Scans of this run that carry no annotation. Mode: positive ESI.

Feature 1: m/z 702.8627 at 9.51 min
# M/Z	Rel. Int. %
158.9636	88
175.0286	11
185.0929	10
219.0436	11
226.9520	100
265.9554	14
361.2375	13
362.9319	26
430.9166	13
666.8093	15

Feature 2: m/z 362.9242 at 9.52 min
# M/Z	Rel. Int. %
90.9730	30
100.8802	20
158.9648	79
183.0667	22
189.1760	19
225.1096	21
226.9506	100
258.8887	18
268.2735	22
361.2324	19

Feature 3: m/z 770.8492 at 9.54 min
# M/Z	Rel. Int. %
91.1008	8
158.9650	39
226.9521	100
262.2504	24
294.9315	7
362.9263	34
430.9112	11
485.2979	7
690.4620	7
768.5277	8

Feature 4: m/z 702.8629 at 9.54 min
# M/Z	Rel. Int. %
90.9768	11
158.9646	60
226.9519	100
227.9549	8
252.8766	6
329.0757	6
361.2460	7
362.9307	16
365.1229	6
430.9145	12

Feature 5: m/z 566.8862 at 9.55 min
# M/Z	Rel. Int. %
90.9868	15
158.9638	70
160.1122	13
226.9520	100
227.9485	14
249.1118	12
251.0774	14
282.2735	14
283.2746	14
564.7023	13

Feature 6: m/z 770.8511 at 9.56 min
# M/Z	Rel. Int. %
90.9765	10
90.9909	7
158.9644	54
216.9242	9
226.9535	100
227.9548	13
228.9572	9
362.9246	26
430.9201	13
672.6668	9

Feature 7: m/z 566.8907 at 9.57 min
# M/Z	Rel. Int. %
90.9759	24
90.9947	12
158.9651	69
215.8156	11
226.8737	13
226.9516	100
282.2721	16
362.9382	15
365.1386	11
565.0577	15

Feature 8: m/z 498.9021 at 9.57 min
# M/Z	Rel. Int. %
90.9738	18
158.9648	64
162.9430	19
212.1098	19
226.9534	100
228.9542	16
233.1649	17
274.1589	17
366.9001	17
369.2082	17

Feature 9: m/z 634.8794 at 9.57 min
# M/Z	Rel. Int. %
158.9625	54
181.1241	8
226.1225	7
226.9515	100
227.0894	7
227.9525	12
271.8982	7
362.9318	19
430.9124	9
632.4639	9

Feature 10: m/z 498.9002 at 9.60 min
# M/Z	Rel. Int. %
57.0264	11
128.9742	12
158.9647	58
160.9688	15
184.8960	12
203.8078	14
226.9528	100
251.1403	11
299.1925	12
362.9185	12

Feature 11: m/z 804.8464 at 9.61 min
# M/Z	Rel. Int. %
158.9657	16
226.9510	100
362.9269	43
430.9128	49
432.9160	12
498.8996	12
566.8901	16
634.8834	12
702.8633	13
770.8529	17

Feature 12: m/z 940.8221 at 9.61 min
# M/Z	Rel. Int. %
158.9621	46
226.9517	100
362.9263	46
401.9399	14
430.9139	39
469.9370	14
498.9062	23
566.8875	38
702.8628	24
770.8494	19

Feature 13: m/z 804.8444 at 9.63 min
# M/Z	Rel. Int. %
158.9645	23
226.9513	100
265.9598	10
362.9271	65
430.9110	44
498.8994	30
566.8853	17
634.8679	16
702.8564	22
770.8502	12

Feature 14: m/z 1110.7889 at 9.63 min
# M/Z	Rel. Int. %
226.9511	100
362.9268	46
430.9145	55
431.9198	17
498.9020	26
566.8896	41
702.8599	38
770.8436	21
838.8320	28
974.8037	18

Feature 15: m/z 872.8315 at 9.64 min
# M/Z	Rel. Int. %
158.9628	14
226.9513	100
294.9340	8
362.9245	49
430.9146	40
498.9015	14
566.8899	21
634.8732	14
702.8542	11
770.8602	11

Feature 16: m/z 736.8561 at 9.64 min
# M/Z	Rel. Int. %
158.9634	24
226.9509	100
294.9394	18
362.9275	32
430.9124	37
431.9121	8
498.8991	22
566.8883	15
634.8712	10
702.8744	7

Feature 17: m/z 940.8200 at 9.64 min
# M/Z	Rel. Int. %
158.9647	24
226.9504	100
362.9230	46
430.9101	51
498.9031	20
566.8884	10
634.8781	27
702.8605	20
770.8564	15
838.8358	14

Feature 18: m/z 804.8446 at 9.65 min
# M/Z	Rel. Int. %
226.9521	100
294.9405	21
362.9264	25
430.9155	32
498.9005	32
566.8758	16
634.8802	19
702.8567	16
770.8636	16
802.4291	14

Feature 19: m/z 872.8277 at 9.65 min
# M/Z	Rel. Int. %
158.9637	48
226.9513	100
265.9600	23
303.1128	22
362.9240	68
430.9138	71
566.8841	29
702.8450	24
829.9587	22
869.6412	31

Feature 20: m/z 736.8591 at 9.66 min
# M/Z	Rel. Int. %
158.9628	38
226.9498	100
226.9880	27
265.9736	25
294.9306	31
362.9210	34
430.9046	31
498.8940	18
629.8400	20
634.8661	21

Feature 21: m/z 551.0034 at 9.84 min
# M/Z	Rel. Int. %
77.8929	55
113.9662	89
115.9592	100
133.9768	95
337.1002	85
440.4671	69
457.4426	50
509.0015	77
527.0016	73
527.4803	57

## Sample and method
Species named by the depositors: Homo sapiens
MS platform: maXis
Preparation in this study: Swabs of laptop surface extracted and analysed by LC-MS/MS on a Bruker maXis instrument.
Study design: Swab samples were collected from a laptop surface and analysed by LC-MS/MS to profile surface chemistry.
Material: laptop surface swab
Setting: laptop surface
Dataset: laptop v3
Keywords: Laptop
